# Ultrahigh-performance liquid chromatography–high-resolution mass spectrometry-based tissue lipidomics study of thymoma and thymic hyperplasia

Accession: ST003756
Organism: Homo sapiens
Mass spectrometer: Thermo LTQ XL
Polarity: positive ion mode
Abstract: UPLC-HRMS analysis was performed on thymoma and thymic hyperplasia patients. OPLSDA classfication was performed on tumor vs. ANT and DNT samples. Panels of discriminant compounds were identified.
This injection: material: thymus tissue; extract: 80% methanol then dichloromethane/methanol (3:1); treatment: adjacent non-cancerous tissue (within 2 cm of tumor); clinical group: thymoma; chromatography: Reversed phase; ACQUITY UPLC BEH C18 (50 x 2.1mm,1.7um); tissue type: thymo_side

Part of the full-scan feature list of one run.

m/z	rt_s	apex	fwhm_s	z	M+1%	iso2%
102.127	443	3.8e5	8	-	-	-
102.127	449	3.6e5	15	-	-	-
121.122	449	2.1e5	9	1	5	-
745.584	449	7.4e4	19	-	-	-
742.577	450	7.9e6	23	1	48	-
794.608	451	1.1e6	22	1	43	-
102.127	451	3.7e5	6	1	5	-
788.546	453	1.9e6	29	1	45	6
768.592	457	2.7e6	27	1	47	-
121.122	457	2.1e5	7	-	-	-
772.587	460	9.6e5	21	1	41	7
724.531	461	4.9e6	22	1	46	10
102.127	461	3.1e5	4	-	-	-
834.604	463	2.0e6	20	1	54	9
121.122	463	2.1e5	5	-	-	-
810.603	464	9.1e5	20	1	40	7
338.342	464	9.5e4	68	-	-	-
750.546	466	2.3e6	24	-	-	-
752.550	466	1.9e5	19	1	12	-
680.482	469	1.4e6	19	1	42	7
751.549	469	1.2e6	22	-	-	-
708.514	469	7.9e5	18	1	43	5
102.127	469	3.5e5	8	-	-	-
663.454	469	1.4e5	16	1	35	9
744.591	470	2.1e6	21	1	38	6
121.122	470	2.2e5	58	-	-	-
582.509	471	9.7e4	12	1	30	-
770.607	475	1.2e6	19	1	39	5
102.127	475	3.5e5	9	1	5	-
608.525	479	1.5e5	9	1	30	5
583.577	480	1.3e5	7	1	22	5
538.520	481	2.0e6	10	1	36	4
776.558	481	1.0e5	23	1	40	-
520.508	481	8.7e4	9	1	28	-
700.530	487	6.7e6	22	1	44	10
734.572	488	1.9e7	22	1	45	11
814.558	488	1.5e5	26	1	53	-
731.610	489	5.6e6	23	1	45	8
734.550	490	1.0e5	17	-	-	-
760.541	494	8.2e4	10	1	66	-
726.546	495	1.9e6	37	1	39	5
792.553	495	2.2e5	20	1	35	8
768.552	495	7.9e4	24	-	-	-
760.588	498	3.0e7	27	1	46	13
734.599	498	9.4e4	21	1	48	-
810.603	502	1.1e7	24	1	52	14
836.616	503	3.6e5	23	1	40	10
757.624	503	2.8e5	25	1	34	8
102.127	509	2.6e5	18	1	5	-
760.626	510	1.4e5	16	-	-	-
810.578	511	8.7e4	9	1	43	12
810.567	511	7.8e4	12	1	48	13
760.544	511	7.5e4	8	-	-	-
102.127	516	3.2e5	7	-	-	-
794.604	516	1.0e5	22	1	45	9
756.591	516	7.4e4	23	-	-	-
634.541	517	4.6e5	21	1	29	-
537.535	519	3.6e5	9	1	21	3
102.127	520	3.0e5	9	-	-	-
121.122	525	2.0e5	5	-	-	-
786.603	526	3.1e7	27	1	49	13
840.574	527	1.4e5	32	1	49	13
786.628	528	2.5e5	26	1	34	14
786.569	528	2.1e5	12	1	47	15
787.630	528	1.3e5	24	1	28	-
102.127	529	2.8e5	4	-	-	-
786.677	529	7.8e4	9	-	-	-
738.544	530	1.9e5	24	1	40	9
121.122	531	2.1e5	5	-	-	-
121.122	534	2.4e5	19	-	-	-
718.541	535	1.3e6	24	1	37	5
787.575	537	8.1e4	13	-	-	-
768.557	538	3.6e6	25	1	48	9
786.555	538	8.1e4	12	1	46	-
808.581	539	1.1e5	28	-	-	-
102.127	540	3.0e5	12	-	-	-
794.567	540	8.1e4	24	1	53	12
786.573	543	1.7e5	14	-	-	-
786.643	544	1.0e5	19	1	49	-
733.624	547	4.0e5	24	1	30	-
786.571	548	9.5e4	12	1	46	-
121.122	555	2.0e5	4	-	-	-
718.577	555	1.5e6	28	1	43	6
776.562	556	8.3e5	27	1	42	6
102.127	556	3.3e5	7	-	-	-
684.205	560	5.0e5	22	1	50	25
748.586	560	2.8e5	25	1	32	-
714.545	560	2.5e5	26	1	30	-
836.616	560	1.7e5	24	1	43	10
752.561	561	8.0e5	26	1	40	7
744.590	562	2.3e6	27	1	44	-
794.607	563	5.2e5	25	1	41	5
102.127	564	3.3e5	6	-	-	-
812.618	565	2.8e6	27	1	50	9
744.560	565	2.7e6	27	1	45	7
790.562	565	2.5e6	39	1	43	7
745.620	566	1.5e5	25	1	40	-
102.127	572	3.7e5	10	-	-	-
774.603	573	4.7e5	25	1	34	6
121.122	577	2.2e5	30	-	-	-
720.592	580	9.4e5	28	1	39	-
102.127	583	4.1e5	11	-	-	-
746.608	588	1.4e6	34	1	41	-
102.127	588	4.2e5	5	-	-	-
121.122	588	2.2e5	6	-	-	-
584.525	593	8.3e4	26	1	31	-
770.608	594	1.4e6	31	1	45	-
748.613	594	8.4e4	29	1	13	-
102.127	595	4.6e5	4	-	-	-
118.086	595	9.2e4	102	-	-	-
132.102	595	9.0e4	164	-	-	-
102.127	598	4.3e5	6	-	-	-
102.127	600	4.5e5	11	-	-	-
177.034	602	9.2e4	6	-	-	-
796.623	604	4.3e5	28	1	33	-
770.572	605	1.6e5	27	1	40	8
102.127	606	3.8e5	6	-	-	-
121.122	606	2.2e5	18	-	-	-
752.562	607	5.8e6	28	1	48	12
550.556	607	2.7e5	24	1	21	-
702.546	609	1.9e6	29	1	41	6
778.576	609	5.1e5	26	1	37	7
838.633	612	3.5e5	24	1	37	9
638.572	620	3.5e5	14	1	32	5
615.496	620	2.5e5	12	1	25	-
631.470	620	2.4e5	11	1	25	3
610.542	621	2.4e6	27	1	42	6
773.626	622	2.2e5	27	-	-	-
772.623	625	5.7e5	28	-	-	-
121.122	626	2.1e5	9	-	-	-
641.511	630	1.1e5	24	1	34	-
636.558	631	2.2e6	25	1	44	-
664.589	631	3.1e5	11	1	35	6
657.486	631	1.1e5	24	1	34	-
102.127	633	4.3e5	26	-	-	-
121.122	634	2.1e5	9	-	-	-
566.551	640	2.7e5	12	-	-	-
121.122	641	2.2e5	11	-	-	-
728.562	642	5.0e6	29	1	45	10
762.603	643	3.0e6	29	1	46	9
759.641	648	3.6e6	29	1	49	10
102.127	648	3.8e5	5	-	-	-
102.127	650	3.7e5	7	-	-	-
796.584	653	1.2e5	26	1	39	13
788.619	656	8.7e6	30	1	49	12
811.671	656	2.8e6	35	1	53	11
592.566	657	8.9e4	27	1	35	-
785.657	662	1.7e6	35	1	46	8
121.122	663	2.4e5	26	-	-	-
102.127	669	4.0e5	5	-	-	-
778.575	674	7.4e4	28	1	39	6
814.633	675	4.0e5	36	1	40	8
480.514	675	2.2e5	29	1	22	2
102.127	676	4.3e5	10	-	-	-
102.127	681	4.7e5	3	-	-	-
121.122	684	2.2e5	8	-	-	-
754.576	684	1.7e5	30	1	32	6
102.127	685	4.7e5	5	-	-	-
102.127	688	4.8e5	4	-	-	-
102.127	690	4.7e5	7	-	-	-
565.567	692	1.1e5	13	1	26	4
121.122	694	2.0e5	12	-	-	-
102.127	699	5.1e5	4	-	-	-
102.127	701	4.7e5	4	-	-	-
121.122	702	2.1e5	8	-	-	-
167.013	702	8.6e4	158	-	-	-
746.572	704	1.4e6	30	1	45	7
102.127	707	5.3e5	9	-	-	-
121.122	707	1.9e5	5	-	-	-
102.127	717	5.6e5	14	-	-	-
102.127	722	5.7e5	4	-	-	-
132.102	722	8.7e4	39	-	-	-
177.034	723	1.1e5	128	-	-	-
118.086	723	9.7e4	124	-	-	-
102.127	724	5.5e5	4	-	-	-
102.127	726	5.8e5	6	-	-	-
102.127	728	5.4e5	4	-	-	-
121.122	736	1.8e5	8	-	-	-
758.223	736	1.3e5	15	1	51	-
132.102	736	8.6e4	23	-	-	-
780.593	737	4.6e5	32	1	40	6
121.122	739	2.1e5	16	-	-	-
772.623	739	1.9e5	34	1	30	-
773.655	740	2.8e5	34	-	-	-
774.657	744	9.1e4	33	-	-	-
102.127	747	5.6e5	5	-	-	-
102.127	750	5.6e5	4	-	-	-
174.160	751	8.2e4	81	-	-	-
102.127	757	5.7e5	9	-	-	-
118.086	757	9.6e4	11	1	3	-
800.673	758	1.1e5	39	-	-	-
102.127	760	5.5e5	5	-	-	-
799.671	761	3.0e5	39	-	-	-
102.127	762	5.6e5	7	-	-	-
132.102	762	7.9e4	16	-	-	-
102.127	768	5.9e5	6	-	-	-
118.086	768	9.5e4	10	-	-	-
174.160	768	9.0e4	19	-	-	-
167.013	768	8.4e4	82	-	-	-
186.044	770	9.9e4	138	-	-	-
121.122	772	2.0e5	6	-	-	-
662.573	772	1.4e5	15	-	-	-
748.623	775	1.5e5	35	-	-	-
640.588	776	1.5e5	13	1	25	-
121.122	777	1.9e5	4	-	-	-
612.557	778	4.2e5	30	1	35	4
121.122	779	1.9e5	5	-	-	-
118.086	779	9.6e4	30	-	-	-
666.604	786	1.2e5	14	1	31	-
774.638	786	8.0e4	36	1	37	-
102.127	787	5.7e5	8	-	-	-
638.573	787	4.1e5	46	1	38	-
121.122	793	2.1e5	10	-	-	-
730.577	798	9.9e5	38	1	45	5
102.127	801	5.6e5	5	-	-	-
578.588	802	3.9e5	32	1	35	3
102.127	803	5.7e5	14	-	-	-
102.127	809	5.6e5	4	-	-	-
102.127	811	5.9e5	9	-	-	-
102.127	814	5.7e5	4	-	-	-
121.122	826	2.5e5	11	-	-	-
102.127	827	4.6e5	4	-	-	-
756.591	834	8.5e4	20	1	35	7
647.459	836	1.1e5	18	1	31	8
787.673	837	1.0e7	23	1	50	-
813.688	837	9.7e6	35	1	53	15
816.647	841	1.0e5	20	1	42	-
121.122	842	3.6e5	22	-	-	-
790.632	842	9.0e4	21	1	43	10
789.678	845	1.4e6	22	1	10	-
839.700	845	1.5e5	18	-	-	-
646.615	847	5.1e5	23	1	36	6
102.127	847	4.3e5	14	-	-	-
620.599	851	6.2e5	19	1	39	-
102.127	852	5.0e5	8	-	-	-
508.546	853	4.1e5	13	1	26	-
680.583	856	8.3e4	11	1	36	-
784.667	859	8.0e4	11	1	36	9
121.122	861	4.0e5	4	-	-	-
816.704	865	2.8e5	11	1	17	3
790.561	865	2.0e5	55	1	35	-
121.122	866	4.4e5	11	-	-	-
827.701	866	1.7e5	23	1	39	9
102.127	867	5.8e5	8	-	-	-
406.330	869	2.4e5	79	1	14	-
790.689	869	1.2e5	11	1	19	-
846.623	872	1.8e5	12	1	36	11
801.688	873	3.2e6	13	1	52	11
121.122	873	4.9e5	10	-	-	-
634.615	873	3.5e5	10	1	30	5
878.700	876	7.9e4	11	1	45	14
102.127	878	6.0e5	5	-	-	-
640.588	878	2.0e5	9	1	32	6
118.086	878	1.2e5	77	-	-	-
632.635	881	5.4e5	11	1	43	5
758.606	881	1.0e5	10	1	37	-
680.481	881	8.9e4	42	-	-	-
102.127	882	5.9e5	5	-	-	-
606.620	884	1.5e6	10	1	42	6
651.677	884	1.7e5	9	1	34	7
708.512	884	7.3e4	32	1	41	-
121.122	885	5.5e5	13	-	-	-
102.127	886	6.2e5	6	-	-	-
103.111	886	1.0e5	47	-	-	-
841.717	890	5.4e5	11	1	45	9
815.665	891	7.3e4	12	1	54	14
622.614	891	2.0e5	9	1	28	6
837.681	892	1.3e5	9	1	49	7
815.704	893	1.3e7	12	1	52	14
648.631	893	1.9e6	15	1	47	7
121.122	894	6.1e5	7	-	-	-
682.598	894	8.0e4	9	1	39	-
102.127	897	6.1e5	13	-	-	-
693.687	897	1.1e5	17	1	40	7
121.122	902	6.0e5	9	-	-	-
102.127	903	7.0e5	9	-	-	-
620.634	903	1.3e5	9	1	29	6
103.111	903	1.2e5	15	-	-	-
536.576	903	8.5e4	9	1	28	6
121.122	904	5.8e5	7	-	-	-
829.717	909	2.7e5	14	1	38	7
311.014	909	7.6e4	139	-	-	-
102.127	909	7.4e5	6	-	-	-
177.034	909	1.5e5	120	1	3	-
132.102	909	1.1e5	151	-	-	-
121.122	911	6.1e5	8	-	-	-
888.766	913	8.6e4	37	1	51	-
121.122	916	6.0e5	9	-	-	-
634.651	918	4.9e5	9	1	40	5
102.127	919	7.9e5	20	-	-	-
121.122	923	6.2e5	14	-	-	-
118.086	923	1.3e5	176	-	-	-
132.102	925	1.2e5	30	-	-	-
843.733	927	2.2e5	10	1	37	-
916.797	928	1.3e5	21	1	43	-
102.127	930	8.0e5	14	-	-	-
103.111	931	1.3e5	10	-	-	-
890.782	933	1.4e5	19	1	48	-
121.122	941	6.5e5	16	-	-	-
764.678	946	2.0e5	8	1	34	16
103.111	946	1.3e5	13	-	-	-
918.812	946	1.0e5	31	1	48	-
892.796	946	7.7e4	17	1	58	16
790.693	949	1.7e5	9	1	36	4
816.710	951	3.7e5	9	1	45	17
844.739	951	1.2e5	9	1	38	10
102.127	953	8.3e5	20	-	-	-
121.122	953	7.1e5	11	-	-	-
132.102	953	1.2e5	8	-	-	-
121.122	956	6.8e5	5	-	-	-
842.725	956	2.5e5	9	1	41	-
121.122	958	8.2e5	16	-	-	-
868.741	958	3.9e5	11	1	45	19
894.758	959	9.8e5	10	1	59	19
922.788	959	3.2e5	9	1	45	10
102.127	964	8.2e5	11	-	-	-
102.127	967	7.7e5	7	-	-	-
766.694	968	3.1e5	9	1	36	-
103.111	968	1.7e5	17	-	-	-
792.710	969	9.1e5	9	1	51	9
818.726	970	1.6e6	10	1	53	18
873.773	971	2.2e5	10	1	20	4
844.742	973	2.8e6	10	1	58	-
870.758	975	5.2e6	11	1	60	25
896.774	976	6.0e6	10	1	62	34
121.122	976	9.3e5	19	-	-	-
901.724	976	8.7e4	12	1	61	-
917.698	976	8.5e4	11	1	52	16
924.803	977	9.8e5	12	1	60	10
920.771	977	3.3e5	8	1	58	-
946.785	977	1.3e5	8	1	55	-
103.111	980	1.8e5	10	-	-	-
102.127	981	7.3e5	5	-	-	-
832.739	981	8.4e4	10	1	55	-
429.374	982	2.8e5	10	1	16	-
858.756	982	2.2e5	8	1	43	-
806.724	982	8.2e4	13	1	52	-
884.771	982	1.4e5	7	1	51	27
102.127	983	7.6e5	4	-	-	-
948.801	983	1.3e5	8	1	56	-
950.816	983	7.9e4	7	1	56	14
922.788	984	6.6e5	8	1	56	-
794.726	987	9.2e5	10	1	47	7
768.707	987	8.0e4	13	1	47	-
121.122	988	9.8e5	6	-	-	-
820.742	989	3.2e6	10	1	55	14
872.815	990	1.3e5	11	1	56	22
872.736	990	1.3e5	9	1	55	18
898.832	990	8.2e4	11	1	63	34
846.758	991	7.2e6	11	1	59	20
872.774	992	2.1e7	10	1	60	21
898.789	992	1.4e7	10	1	63	33
121.122	992	1.1e6	6	-	-	-
100.090	992	2.4e5	11	-	-	-
102.091	992	1.3e5	64	-	-	-
878.728	992	9.9e4	14	-	-	-
893.699	993	1.2e5	14	-	-	-
903.739	993	9.9e4	13	-	-	-
919.713	993	8.1e4	14	1	57	-
121.122	994	1.1e6	5	-	-	-
926.818	994	9.9e5	14	1	54	-
877.725	994	1.7e5	14	-	-	-
102.127	995	6.8e5	4	-	-	-
102.127	998	7.0e5	4	-	-	-
924.803	1000	7.4e5	10	1	59	-
860.773	1000	6.6e5	7	1	50	7
834.756	1000	3.3e5	9	1	41	7
808.740	1000	1.8e5	11	1	47	9
950.817	1000	1.5e5	8	1	56	-
102.127	1001	7.2e5	4	-	-	-
886.787	1001	4.4e5	7	1	50	14
102.127	1003	7.5e5	7	-	-	-
121.122	1004	1.0e6	7	-	-	-
100.091	1004	4.3e5	3	-	-	-
100.202	1005	4.8e5	4	-	-	-
100.091	1006	7.7e5	5	-	-	-
874.734	1006	1.0e5	6	1	56	-
822.758	1007	2.6e6	11	1	54	10
874.749	1007	1.7e5	10	1	60	19
900.761	1007	9.0e4	10	1	60	33
848.774	1008	8.9e6	11	1	58	18
100.091	1008	8.9e5	4	-	-	-
796.740	1008	1.3e5	12	1	48	-
895.715	1008	1.1e5	13	-	-	-
874.790	1009	2.9e7	10	1	60	21
900.804	1009	1.6e7	10	1	63	-
100.202	1009	5.8e5	7	-	-	-
100.314	1009	2.6e5	11	-	-	-
875.835	1009	1.1e5	7	1	32	-
905.755	1009	8.7e4	14	1	56	24
921.729	1009	7.5e4	13	-	-	-
100.091	1010	9.3e5	7	-	-	-
875.820	1010	2.2e5	9	-	-	-
880.743	1010	9.5e4	14	-	-	-
121.122	1011	1.2e6	11	-	-	-
928.833	1011	8.2e5	14	1	54	-
926.817	1011	5.2e5	13	1	54	-
874.837	1012	1.1e5	4	1	58	-
896.717	1012	7.8e4	13	-	-	-
879.740	1012	1.7e5	14	-	-	-
